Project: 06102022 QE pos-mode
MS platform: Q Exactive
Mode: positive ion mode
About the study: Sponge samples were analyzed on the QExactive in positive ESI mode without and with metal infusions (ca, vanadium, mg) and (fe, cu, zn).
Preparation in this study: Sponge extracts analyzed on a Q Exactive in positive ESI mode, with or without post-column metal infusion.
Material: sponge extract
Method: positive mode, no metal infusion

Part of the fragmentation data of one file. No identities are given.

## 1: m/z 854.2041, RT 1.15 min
139.040 3
168.066 3
178.050 16
218.044 4
255.066 5
265.051 7
283.060 6
287.055 4
301.071 5
314.065 6
342.061 4
519.107 5
564.122 8
714.157 100
854.206 12

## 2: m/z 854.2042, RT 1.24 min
168.066 5
178.050 14
283.060 9
287.055 3
301.070 4
314.066 8
317.797 3
317.833 4
326.065 3
342.061 6
397.062 3
519.102 5
564.124 22
714.157 100
854.210 15

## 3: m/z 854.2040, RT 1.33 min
168.067 3
178.050 18
255.065 6
283.060 12
301.072 7
314.066 10
317.746 3
317.788 4
324.049 3
342.059 5
369.066 3
519.103 4
564.123 12
581.304 3
714.157 100
762.307 3
854.197 13

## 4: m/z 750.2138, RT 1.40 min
178.050 75
192.066 5
206.044 6
224.055 9
247.071 10
263.067 11
265.082 100
293.077 38
317.807 5
328.082 13
415.113 20
442.126 5
460.135 25
468.129 78
555.161 4
583.154 4
610.167 39
750.215 36

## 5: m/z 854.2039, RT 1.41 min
168.066 4
178.050 21
265.049 6
283.060 8
287.057 3
301.069 3
310.901 3
314.066 7
325.034 3
342.061 7
511.503 3
519.100 4
564.124 10
714.157 100
854.205 11

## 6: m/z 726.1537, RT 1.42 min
78.978 4
312.255 5
317.864 4
317.918 9
317.951 7
373.243 5
383.083 10
402.021 5
475.552 5
586.107 56
726.154 100

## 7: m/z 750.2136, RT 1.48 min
139.039 4
178.050 68
206.045 5
224.055 8
247.071 4
263.066 12
265.082 100
293.077 33
328.082 13
329.089 4
415.114 30
460.136 29
468.129 57
555.160 7
583.164 4
610.077 4
610.167 49
750.216 33

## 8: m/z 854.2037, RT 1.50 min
178.050 19
218.044 3
255.064 4
283.060 8
301.072 4
314.066 10
316.082 3
317.810 4
342.060 4
519.102 4
564.128 13
714.157 100
852.114 3
854.205 5

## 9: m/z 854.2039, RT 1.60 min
168.067 4
178.050 15
255.064 4
261.050 4
265.048 5
283.060 6
287.055 3
301.070 5
314.068 11
315.074 5
316.081 3
342.061 7
519.104 5
564.123 18
714.157 100
854.201 8

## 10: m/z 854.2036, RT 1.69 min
166.050 5
168.065 6
178.051 22
265.049 6
283.060 5
299.054 5
301.070 6
311.065 5
314.066 11
316.082 5
317.920 10
317.956 9
320.974 5
342.061 10
519.102 6
564.125 12
714.156 100
854.200 10

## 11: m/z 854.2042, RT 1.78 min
161.979 4
178.051 16
218.045 4
255.066 5
265.050 4
283.060 13
301.071 4
314.066 8
317.798 6
317.886 4
342.058 3
519.099 5
564.132 15
608.536 3
624.101 4
714.157 100
726.491 4
854.203 10

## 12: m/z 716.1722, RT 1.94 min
166.050 10
178.050 3
233.057 3
261.050 9
308.055 5
312.051 4
314.066 11
316.081 16
326.067 13
341.078 6
342.060 6
352.044 10
369.072 15
536.124 3
546.112 8
564.125 100
688.172 6
716.173 31

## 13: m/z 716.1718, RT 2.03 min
166.050 8
178.050 3
233.056 4
261.051 9
308.055 4
312.049 5
314.066 11
316.081 20
326.066 13
341.077 7
342.060 7
352.045 12
369.071 13
536.131 3
546.115 6
564.125 100
688.178 7
716.172 38

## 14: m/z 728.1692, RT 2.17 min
200.032 8
211.000 3
212.009 7
225.952 3
308.834 3
317.895 6
317.932 6
340.080 34
393.069 8
421.066 9
588.122 26
728.171 100

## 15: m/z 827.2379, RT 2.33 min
77.980 5
86.045 5
110.054 6
200.032 10
287.100 11
317.703 6
317.754 9
317.794 8
317.834 8
366.116 6
386.079 5
450.402 7
482.152 15
660.180 11
687.187 27
701.004 7
726.946 7
827.239 100

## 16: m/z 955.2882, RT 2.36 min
178.050 82
206.044 6
277.118 100
295.061 5
317.873 5
317.915 8
328.082 24
329.089 5
427.151 20
446.663 4
468.068 6
468.129 94
498.153 22
506.002 4
567.197 11
648.182 12
788.227 15
815.238 6

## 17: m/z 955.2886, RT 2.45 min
139.040 4
168.066 4
178.050 83
206.045 4
222.114 3
275.103 5
277.118 100
283.060 4
328.082 20
329.088 5
427.150 20
468.129 98
498.150 22
567.199 9
648.183 10
788.234 9
815.236 7
955.284 3

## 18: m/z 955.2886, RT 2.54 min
168.065 4
178.050 77
206.045 6
222.112 3
275.103 5
277.118 97
295.059 3
328.082 23
329.090 5
427.151 16
468.129 100
498.151 23
567.197 11
648.183 11
788.233 11
815.243 7
955.288 4

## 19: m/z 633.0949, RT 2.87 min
127.033 10
128.041 6
141.048 14
152.047 7
156.059 5
178.050 29
180.065 9
185.038 11
202.065 100
209.974 7
223.072 7
224.079 4
279.089 5
360.006 13
387.016 4
432.037 19
433.043 4
633.093 4

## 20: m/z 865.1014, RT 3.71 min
158.084 39
168.065 18
178.050 14
195.077 31
206.045 12
207.976 100
208.061 50
209.974 95
209.992 19
211.989 21
237.002 86
239.000 81
247.970 16
249.968 16
291.089 13
417.027 12
432.055 31
434.053 31

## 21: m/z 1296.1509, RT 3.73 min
158.084 23
168.066 14
178.050 8
195.077 18
206.045 9
207.976 100
208.061 37
209.974 47
209.992 20
211.990 8
237.002 81
239.000 40
247.971 16
291.089 8
387.034 8
415.029 15
432.056 73
434.053 33

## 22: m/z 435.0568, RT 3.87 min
158.084 36
159.088 36
168.065 14
178.049 11
195.077 15
196.080 12
208.061 16
209.064 14
209.974 100
210.977 83
211.990 23
212.993 22
223.988 11
239.000 90
240.004 91
249.968 15
250.972 18
292.093 11

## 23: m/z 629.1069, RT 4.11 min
85.040 4
133.029 5
168.066 56
178.050 15
209.974 6
223.072 100
239.001 8
248.984 6
434.054 7
462.048 8

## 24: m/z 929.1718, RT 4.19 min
139.039 6
168.065 7
178.050 100
179.054 4
209.974 9
223.071 8
239.000 5
265.049 6
278.995 6
283.061 10
301.071 20
328.082 13
468.129 64
469.131 4
470.134 5
594.070 12
789.124 29
929.175 9

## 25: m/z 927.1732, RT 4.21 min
139.039 5
168.065 7
178.050 100
207.976 7
208.060 3
223.071 10
237.002 5
255.066 3
265.049 5
276.997 7
283.060 9
301.070 18
328.082 16
442.039 3
468.129 84
592.071 14
787.125 33
927.176 7

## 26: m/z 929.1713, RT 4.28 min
139.039 5
168.066 4
178.050 100
223.072 6
239.001 7
263.066 4
295.061 5
328.082 27
329.089 6
444.038 41
468.129 78
469.132 5
470.133 4
472.033 10
523.136 5
594.070 8
639.091 18
789.123 18

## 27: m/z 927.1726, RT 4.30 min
139.039 6
168.066 5
178.050 100
206.046 5
223.071 7
237.002 11
263.066 4
295.061 5
328.082 29
329.090 7
424.029 4
442.040 48
468.129 88
470.035 13
523.134 6
592.072 8
637.094 19
787.126 20

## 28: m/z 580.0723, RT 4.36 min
166.050 26
178.050 45
207.976 10
233.056 11
235.072 17
265.073 51
266.081 38
267.089 100
287.055 8
299.055 8
316.082 27
343.992 40
346.009 52
358.009 17
371.087 15
385.020 8
387.034 20
580.068 47

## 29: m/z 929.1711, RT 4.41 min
168.066 5
178.050 39
223.071 5
255.065 5
265.048 6
283.060 12
301.071 29
328.081 15
444.038 3
468.129 100
469.131 5
470.134 3
594.071 7
789.121 11
929.170 7

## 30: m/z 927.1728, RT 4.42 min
168.065 4
178.050 38
223.070 4
255.065 4
265.050 5
283.061 11
301.071 26
328.082 13
468.129 100
592.072 4
787.124 9
927.178 5
